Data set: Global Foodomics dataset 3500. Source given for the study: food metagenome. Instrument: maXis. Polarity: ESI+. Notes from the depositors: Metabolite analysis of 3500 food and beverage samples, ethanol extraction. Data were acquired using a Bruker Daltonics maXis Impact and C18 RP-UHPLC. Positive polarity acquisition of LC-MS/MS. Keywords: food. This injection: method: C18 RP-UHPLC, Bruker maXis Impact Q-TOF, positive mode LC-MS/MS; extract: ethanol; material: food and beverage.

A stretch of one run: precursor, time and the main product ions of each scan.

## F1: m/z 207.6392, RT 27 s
84.0804 ... 70, 118.0636 ... 68, 120.0444 ... 67, 130.0862 ... 44, 137.0224 ... 1000, 146.0597 ... 104
194.0811 ... 106

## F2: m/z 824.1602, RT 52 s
132.1014 ... 151, 157.1326 ... 112, 188.0704 ... 67, 203.1388 ... 1000, 204.1410 ... 104, 622.0288 ... 273

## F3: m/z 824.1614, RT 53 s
132.1014 ... 174, 157.1333 ... 103, 188.0698 ... 74, 203.1388 ... 1000, 204.1417 ... 99, 622.0279 ... 344

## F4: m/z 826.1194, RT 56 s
188.0704 ... 226, 203.1386 ... 110, 205.0970 ... 129, 622.0291 ... 1000, 623.0331 ... 123

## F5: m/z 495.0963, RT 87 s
152.9867 ... 58, 181.0194 ... 53, 191.0005 ... 70, 209.0122 ... 98, 213.0066 ... 49, 227.0229 ... 479
231.0158 ... 50, 245.0320 ... 649, 245.1124 ... 75, 246.0373 ... 75, 263.0424 ... 115, 343.0469 ... 171
361.0592 ... 1000, 362.0609 ... 172, 363.0695 ... 50

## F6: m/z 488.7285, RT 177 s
120.0804 ... 1000, 121.0849 ... 65, 129.0658 ... 102, 132.0998 ... 69, 173.0559 ... 53, 175.1183 ... 76
177.1009 ... 138, 197.1278 ... 65, 201.1264 ... 65, 212.1414 ... 52, 255.1452 ... 310, 256.1484 ... 65
272.1740 ... 76, 276.1312 ... 96, 288.0833 ... 104, 343.2087 ... 306, 344.2114 ... 57, 458.2388 ... 126

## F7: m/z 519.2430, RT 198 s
70.0639 ... 167, 84.0819 ... 184, 86.0968 ... 476, 129.1020 ... 468, 130.0667 ... 203, 147.1100 ... 155
155.1169 ... 234, 159.0866 ... 141, 199.1790 ... 556, 200.1395 ... 1000, 213.0883 ... 353, 213.1233 ... 215
223.1082 ... 232, 227.1756 ... 292, 228.1335 ... 202, 240.1331 ... 137, 258.1421 ... 197, 288.1199 ... 494

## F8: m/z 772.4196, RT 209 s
141.1008 ... 108, 169.0957 ... 113, 200.1389 ... 361, 228.1351 ... 288, 229.1334 ... 59, 256.1278 ... 57
257.1356 ... 59, 264.1244 ... 68, 341.2137 ... 134, 342.2225 ... 52, 432.2096 ... 1000, 433.2099 ... 207
545.2862 ... 72, 772.4203 ... 71

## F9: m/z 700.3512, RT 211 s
116.0694 ... 52, 215.1366 ... 113, 216.0973 ... 123, 226.0813 ... 58, 243.1353 ... 53, 244.0931 ... 679
245.0965 ... 77, 342.2007 ... 41, 354.1678 ... 49, 356.1118 ... 101, 373.1353 ... 1000, 374.1423 ... 149
375.1410 ... 53, 486.2201 ... 332, 487.2245 ... 82, 557.2944 ... 47, 585.2883 ... 179, 586.2922 ... 60

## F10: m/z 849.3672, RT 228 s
216.0989 ... 220, 229.1169 ... 121, 244.0926 ... 1000, 245.0879 ... 118, 263.1445 ... 83, 326.1349 ... 86
343.1627 ... 535, 344.1457 ... 208, 358.1610 ... 96, 457.2272 ... 63, 472.2019 ... 203, 507.2125 ... 71
587.2310 ... 425, 588.2325 ... 111, 672.3238 ... 103, 700.3135 ... 272, 701.3167 ... 106, 849.3640 ... 211

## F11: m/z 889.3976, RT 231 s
199.1063 ... 86, 227.1023 ... 231, 342.1288 ... 824, 343.1292 ... 131, 413.2020 ... 136, 441.1999 ... 393
457.1513 ... 76, 528.1926 ... 230, 529.1926 ... 91, 554.2820 ... 151, 627.2629 ... 1000, 628.2601 ... 320
669.3209 ... 122, 703.3326 ... 228, 704.3321 ... 78, 740.3485 ... 379, 741.3447 ... 119, 889.4012 ... 245

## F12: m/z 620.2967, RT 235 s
289.9410 ... 62, 331.9523 ... 100, 351.9602 ... 76, 353.9574 ... 57, 393.9695 ... 204, 395.9669 ... 54
413.9794 ... 137, 415.9730 ... 175, 455.9880 ... 189, 475.9920 ... 211, 477.9876 ... 385, 478.9867 ... 53
540.0054 ... 1000, 541.0089 ... 119, 558.0148 ... 358

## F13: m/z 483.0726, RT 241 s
246.9920 ... 209, 291.0056 ... 327, 304.0357 ... 131, 308.0107 ... 177, 309.0188 ... 107, 325.9513 ... 1000
326.9526 ... 271, 332.0318 ... 326, 333.0333 ... 99, 347.0562 ... 963, 348.0606 ... 691, 349.0540 ... 182
364.9985 ... 166, 383.0087 ... 348, 384.0119 ... 142, 426.0120 ... 212, 465.0594 ... 209, 483.0750 ... 825

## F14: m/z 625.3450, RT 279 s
477.9869 ... 53, 540.0057 ... 140, 558.0168 ... 43, 622.0290 ... 1000, 623.0319 ... 246

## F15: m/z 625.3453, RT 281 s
231.1118 ... 40, 477.9890 ... 44, 540.0062 ... 112, 558.0161 ... 46, 622.0291 ... 1000, 623.0321 ... 253

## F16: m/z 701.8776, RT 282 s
86.0932 ... 75, 157.0607 ... 1000, 158.0630 ... 89, 194.0442 ... 90, 227.1389 ... 328, 319.1201 ... 158
342.1493 ... 89, 368.1899 ... 69, 369.0739 ... 127, 377.6859 ... 71, 414.1560 ... 97, 439.1504 ... 428
440.1527 ... 128, 457.1595 ... 309, 509.2267 ... 199, 510.2258 ... 69, 527.2363 ... 411, 528.2350 ... 138

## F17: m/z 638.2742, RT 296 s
130.0498 ... 216, 131.0450 ... 64, 162.0222 ... 141, 177.0320 ... 1000, 178.0345 ... 71, 179.0481 ... 557
231.0435 ... 134, 233.0589 ... 174, 283.1689 ... 184, 285.1841 ... 261, 288.0640 ... 88, 306.0750 ... 202
308.0913 ... 457, 317.1545 ... 187, 517.2378 ... 86, 592.2702 ... 264, 636.2542 ... 67, 638.2767 ... 112

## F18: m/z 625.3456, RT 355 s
477.9891 ... 48, 540.0060 ... 116, 558.0189 ... 50, 622.0292 ... 1000, 623.0314 ... 262

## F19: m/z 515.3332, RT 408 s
86.0975 ... 75, 104.1076 ... 234, 124.9992 ... 69, 184.0726 ... 1000, 258.1465 ... 52, 337.2746 ... 81
376.2830 ... 137, 377.2912 ... 44, 502.3262 ... 64, 513.3428 ... 135

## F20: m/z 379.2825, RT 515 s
121.0636 ... 115, 122.0666 ... 51, 379.2830 ... 1000

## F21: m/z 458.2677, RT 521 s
458.2674 ... 1000

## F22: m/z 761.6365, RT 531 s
184.0732 ... 1000, 185.0741 ... 93, 392.3097 ... 129, 414.2936 ... 54, 707.4990 ... 48

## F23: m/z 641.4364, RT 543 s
327.2272 ... 47, 641.4349 ... 1000

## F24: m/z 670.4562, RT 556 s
200.9518 ... 44, 670.4556 ... 1000

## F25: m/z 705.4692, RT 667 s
226.9506 ... 61, 317.8786 ... 41, 637.4815 ... 1000, 638.4835 ... 518, 639.4894 ... 122

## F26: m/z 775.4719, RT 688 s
639.4949 ... 1000, 640.4998 ... 560, 641.5027 ... 115

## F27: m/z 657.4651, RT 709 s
90.9764 ... 71, 158.9646 ... 45, 226.9515 ... 115, 589.4816 ... 1000, 590.4843 ... 372, 591.4846 ... 107

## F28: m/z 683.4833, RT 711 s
615.4958 ... 1000, 616.4978 ... 443, 617.5025 ... 111

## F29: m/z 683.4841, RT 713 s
615.4957 ... 1000, 616.4979 ... 429, 617.5030 ... 62

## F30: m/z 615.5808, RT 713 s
613.3598 ... 8, 615.5803 ... 1000
